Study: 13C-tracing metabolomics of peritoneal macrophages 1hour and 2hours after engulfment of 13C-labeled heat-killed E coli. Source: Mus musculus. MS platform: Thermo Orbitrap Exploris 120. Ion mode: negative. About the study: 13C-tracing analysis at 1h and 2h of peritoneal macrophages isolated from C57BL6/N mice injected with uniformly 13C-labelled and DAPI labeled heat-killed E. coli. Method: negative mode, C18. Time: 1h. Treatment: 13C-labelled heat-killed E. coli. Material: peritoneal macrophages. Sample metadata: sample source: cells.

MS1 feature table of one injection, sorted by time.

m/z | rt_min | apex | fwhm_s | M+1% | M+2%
306.201 | 3.33 | 1.1e5 | 5 | - | -
383.257 | 3.33 | 8.4e4 | 2 | - | -
281.249 | 3.33 | 7.7e4 | 2 | - | -
275.071 | 3.33 | 2.0e5 | 29 | - | -
687.479 | 3.33 | 1.1e5 | 3 | - | -
518.281 | 3.33 | 1.1e5 | 22 | - | -
313.165 | 3.33 | 1.1e5 | 8 | - | -
127.341 | 3.34 | 1.6e5 | 1 | - | -
657.457 | 3.34 | 1.1e5 | 14 | - | -
307.195 | 3.34 | 1.1e5 | 10 | - | -
763.511 | 3.34 | 9.0e4 | 3 | - | -
806.488 | 3.34 | 8.5e4 | 2 | - | -
91.816 | 3.34 | 7.9e4 | 8 | - | -
791.403 | 3.34 | 8.9e4 | 3 | - | -
547.235 | 3.35 | 7.7e4 | 5 | - | -
365.280 | 3.35 | 4.6e5 | 11 | - | -
411.234 | 3.35 | 8.5e4 | 6 | - | -
536.406 | 3.35 | 7.9e4 | 1 | - | -
435.164 | 3.36 | 1.5e5 | 28 | - | -
687.981 | 3.36 | 1.2e5 | 4 | - | -
115.004 | 3.36 | 7.8e4 | 3 | - | -
369.267 | 3.36 | 4.4e5 | 8 | - | -
681.552 | 3.36 | 2.7e5 | 9 | - | -
91.317 | 3.36 | 1.9e5 | 2 | - | -
178.067 | 3.36 | 1.7e5 | 2 | - | -
127.341 | 3.36 | 1.7e5 | 1 | - | -
650.521 | 3.36 | 1.4e5 | 24 | - | -
591.343 | 3.36 | 1.0e5 | 5 | - | -
240.077 | 3.36 | 7.6e4 | 3 | - | -
83.025 | 3.36 | 3.4e5 | 2 | - | -
753.589 | 3.36 | 1.1e5 | 9 | - | -
256.236 | 3.37 | 1.1e5 | 10 | - | -
151.874 | 3.37 | 8.6e4 | 5 | - | -
343.181 | 3.37 | 8.1e4 | 6 | - | -
114.020 | 3.37 | 7.4e4 | 5 | - | -
407.060 | 3.37 | 9.2e4 | 3 | - | -
336.966 | 3.37 | 9.2e4 | 5 | - | -
329.288 | 3.37 | 9.1e4 | 2 | - | -
630.370 | 3.37 | 9.1e4 | 3 | - | -
521.219 | 3.37 | 8.4e4 | 4 | - | -
759.527 | 3.37 | 8.2e4 | 2 | - | -
579.358 | 3.37 | 8.0e4 | 2 | - | -
179.910 | 3.38 | 1.4e5 | 20 | - | -
725.493 | 3.38 | 1.3e5 | 7 | - | -
618.485 | 3.38 | 9.4e4 | 4 | - | -
513.303 | 3.38 | 9.0e4 | 4 | - | -
433.167 | 3.38 | 2.9e5 | 41 | - | -
248.582 | 3.38 | 1.7e5 | 5 | - | -
365.289 | 3.38 | 1.3e5 | 4 | - | -
161.914 | 3.38 | 1.2e5 | 4 | - | -
721.639 | 3.38 | 1.1e5 | 3 | - | -
125.900 | 3.38 | 9.1e4 | 7 | - | -
148.994 | 3.38 | 8.1e4 | 4 | - | -
719.633 | 3.38 | 8.1e4 | 3 | - | -
544.451 | 3.38 | 7.9e4 | 2 | - | -
805.573 | 3.38 | 7.7e4 | 2 | - | -
127.341 | 3.39 | 1.4e5 | 2 | - | -
295.264 | 3.39 | 1.3e5 | 2 | - | -
573.323 | 3.39 | 1.3e5 | 16 | - | -
309.174 | 3.39 | 9.5e4 | 7 | - | -
829.570 | 3.39 | 8.4e4 | 2 | - | -
166.994 | 3.39 | 7.3e4 | 5 | - | -
240.081 | 3.39 | 7.3e4 | 3 | - | -
134.897 | 3.39 | 2.7e5 | 2 | - | -
343.177 | 3.39 | 2.4e5 | 8 | - | -
389.292 | 3.39 | 1.9e5 | 4 | - | -
168.989 | 3.39 | 9.6e4 | 8 | - | -
529.297 | 3.40 | 9.9e4 | 7 | - | -
774.636 | 3.40 | 8.4e4 | 4 | - | -
581.401 | 3.40 | 3.0e5 | 22 | - | -
156.866 | 3.40 | 1.6e5 | 2 | - | -
699.478 | 3.40 | 1.0e5 | 6 | - | -
587.325 | 3.40 | 9.1e4 | 9 | - | -
395.239 | 3.40 | 8.8e4 | 2 | - | -
530.302 | 3.40 | 8.5e4 | 8 | - | -
305.216 | 3.40 | 7.9e4 | 4 | - | -
365.238 | 3.40 | 7.7e4 | 7 | - | -
92.928 | 3.41 | 6.3e5 | 2 | - | -
681.552 | 3.41 | 2.7e5 | 2 | - | -
418.344 | 3.41 | 9.5e4 | 2 | - | -
705.572 | 3.41 | 1.3e5 | 13 | - | -
535.403 | 3.42 | 2.7e5 | 6 | - | -
629.368 | 3.42 | 2.0e5 | 4 | - | -
91.317 | 3.42 | 2.0e5 | 3 | - | -
741.526 | 3.42 | 9.2e4 | 3 | - | -
846.636 | 3.42 | 9.0e4 | 8 | - | -
493.188 | 3.42 | 8.4e4 | 9 | - | -
348.093 | 3.42 | 7.7e4 | 2 | - | -
757.524 | 3.42 | 5.3e5 | 26 | - | -
823.645 | 3.42 | 2.5e5 | 21 | - | -
389.292 | 3.42 | 1.7e5 | 4 | - | -
876.507 | 3.42 | 1.1e5 | 4 | - | -
872.594 | 3.42 | 9.5e4 | 11 | - | -
367.256 | 3.43 | 2.6e5 | 4 | - | -
445.256 | 3.43 | 8.9e4 | 3 | - | -
343.164 | 3.43 | 7.9e4 | 6 | - | -
794.525 | 3.43 | 7.6e4 | 9 | - | -
127.341 | 3.43 | 1.6e5 | 3 | - | -
83.025 | 3.43 | 1.5e5 | 5 | - | -
389.296 | 3.43 | 1.3e5 | 3 | - | -
763.511 | 3.43 | 9.2e4 | 2 | - | -
681.548 | 3.44 | 3.2e5 | 4 | - | -
420.153 | 3.44 | 2.9e5 | 30 | - | -
366.222 | 3.44 | 1.2e5 | 16 | - | -
863.565 | 3.44 | 9.9e4 | 3 | - | -
91.816 | 3.44 | 8.3e4 | 5 | - | -
126.905 | 3.44 | 7.9e4 | 4 | - | -
335.021 | 3.44 | 2.2e5 | 8 | - | -
394.299 | 3.44 | 1.9e5 | 13 | - | -
291.067 | 3.44 | 1.5e5 | 5 | - | -
377.086 | 3.44 | 1.3e5 | 7 | - | -
651.516 | 3.44 | 1.1e5 | 4 | - | -
768.552 | 3.44 | 7.8e4 | 5 | - | -
648.308 | 3.45 | 1.5e5 | 10 | - | -
815.493 | 3.45 | 9.2e4 | 3 | - | -
365.253 | 3.45 | 4.6e5 | 6 | - | -
733.434 | 3.45 | 1.7e5 | 14 | 39 | -
698.973 | 3.45 | 1.3e5 | 11 | - | -
849.644 | 3.45 | 1.2e5 | 7 | - | -
255.088 | 3.45 | 1.2e5 | 4 | - | -
127.841 | 3.45 | 7.8e4 | 17 | - | -
821.648 | 3.46 | 4.7e5 | 21 | - | -
798.556 | 3.46 | 1.7e5 | 11 | - | -
753.547 | 3.46 | 1.3e5 | 10 | - | -
687.579 | 3.46 | 1.1e5 | 4 | - | -
407.060 | 3.46 | 8.0e4 | 4 | - | -
766.517 | 3.46 | 7.7e4 | 5 | - | -
389.325 | 3.46 | 1.5e5 | 2 | - | -
82.972 | 3.46 | 9.0e4 | 3 | - | -
369.268 | 3.46 | 4.6e5 | 11 | - | -
585.528 | 3.46 | 1.1e5 | 6 | - | -
806.488 | 3.46 | 1.0e5 | 4 | - | -
575.248 | 3.46 | 9.6e4 | 4 | - | -
375.070 | 3.46 | 9.5e4 | 12 | - | -
793.558 | 3.46 | 8.3e4 | 2 | - | -
817.536 | 3.46 | 7.8e4 | 4 | - | -
138.020 | 3.46 | 7.8e4 | 5 | - | -
366.222 | 3.47 | 2.0e5 | 1 | - | -
91.317 | 3.47 | 1.9e5 | 2 | - | -
711.981 | 3.47 | 1.4e5 | 14 | - | -
509.394 | 3.47 | 1.4e5 | 10 | - | -
819.551 | 3.47 | 9.6e4 | 19 | - | -
121.016 | 3.47 | 8.5e4 | 2 | - | -
667.474 | 3.47 | 8.3e4 | 3 | - | -
821.567 | 3.47 | 6.0e5 | 23 | - | -
381.260 | 3.47 | 2.1e5 | 16 | - | -
819.595 | 3.47 | 1.9e5 | 5 | - | -
135.902 | 3.47 | 1.1e5 | 9 | - | -
493.188 | 3.47 | 1.0e5 | 2 | - | -
521.219 | 3.47 | 7.7e4 | 4 | - | -
75.009 | 3.47 | 7.7e4 | 5 | - | -
704.569 | 3.48 | 3.2e5 | 40 | - | -
367.246 | 3.48 | 2.5e5 | 10 | - | -
66.010 | 3.48 | 1.6e5 | 24 | - | -
439.301 | 3.48 | 1.5e5 | 16 | - | -
737.496 | 3.48 | 1.1e5 | 3 | - | -
687.981 | 3.48 | 1.1e5 | 7 | - | -
665.317 | 3.48 | 1.1e5 | 4 | - | -
392.317 | 3.48 | 1.1e5 | 12 | - | -
685.463 | 3.48 | 9.1e4 | 2 | - | -
217.854 | 3.48 | 8.9e4 | 4 | - | -
341.161 | 3.48 | 8.8e4 | 3 | - | -
847.583 | 3.48 | 8.5e4 | 5 | - | -
125.900 | 3.48 | 7.8e4 | 3 | - | -
852.506 | 3.48 | 7.8e4 | 2 | - | -
756.550 | 3.48 | 7.5e4 | 5 | - | -
513.302 | 3.48 | 8.4e4 | 2 | - | -
114.020 | 3.49 | 9.6e4 | 2 | - | -
724.486 | 3.49 | 2.3e5 | 4 | - | -
199.007 | 3.49 | 1.0e5 | 3 | - | -
712.988 | 3.49 | 8.6e4 | 2 | - | -
83.170 | 3.49 | 7.5e4 | 16 | - | -
738.507 | 3.50 | 4.6e5 | 24 | - | -
799.554 | 3.50 | 1.3e5 | 8 | - | -
538.396 | 3.50 | 1.2e5 | 18 | - | -
365.290 | 3.50 | 1.1e5 | 5 | - | -
148.994 | 3.50 | 8.9e4 | 4 | - | -
371.138 | 3.50 | 8.9e4 | 4 | - | -
886.553 | 3.50 | 8.9e4 | 3 | - | -
331.284 | 3.50 | 7.7e4 | 4 | - | -
365.250 | 3.50 | 4.8e5 | 16 | - | -
344.170 | 3.50 | 2.6e5 | 6 | - | -
449.295 | 3.50 | 2.5e5 | 1 | - | -
437.305 | 3.50 | 2.4e5 | 29 | - | -
389.292 | 3.50 | 2.1e5 | 7 | - | -
509.330 | 3.50 | 1.9e5 | 31 | - | -
845.566 | 3.50 | 1.6e5 | 4 | 79 | -
723.981 | 3.50 | 1.2e5 | 13 | - | -
801.566 | 3.50 | 1.0e5 | 4 | - | -
72.607 | 3.50 | 1.0e5 | 51 | - | -
774.636 | 3.50 | 9.7e4 | 2 | - | -
256.236 | 3.50 | 9.5e4 | 3 | - | -
536.406 | 3.50 | 9.3e4 | 8 | - | -
411.234 | 3.50 | 9.1e4 | 6 | - | -
889.535 | 3.50 | 8.6e4 | 5 | - | -
505.206 | 3.50 | 8.3e4 | 3 | - | -
572.328 | 3.50 | 4.9e5 | 37 | - | -
75.284 | 3.50 | 4.1e5 | 29 | - | -
764.523 | 3.50 | 3.8e5 | 17 | - | -
822.651 | 3.50 | 3.1e5 | 24 | - | -
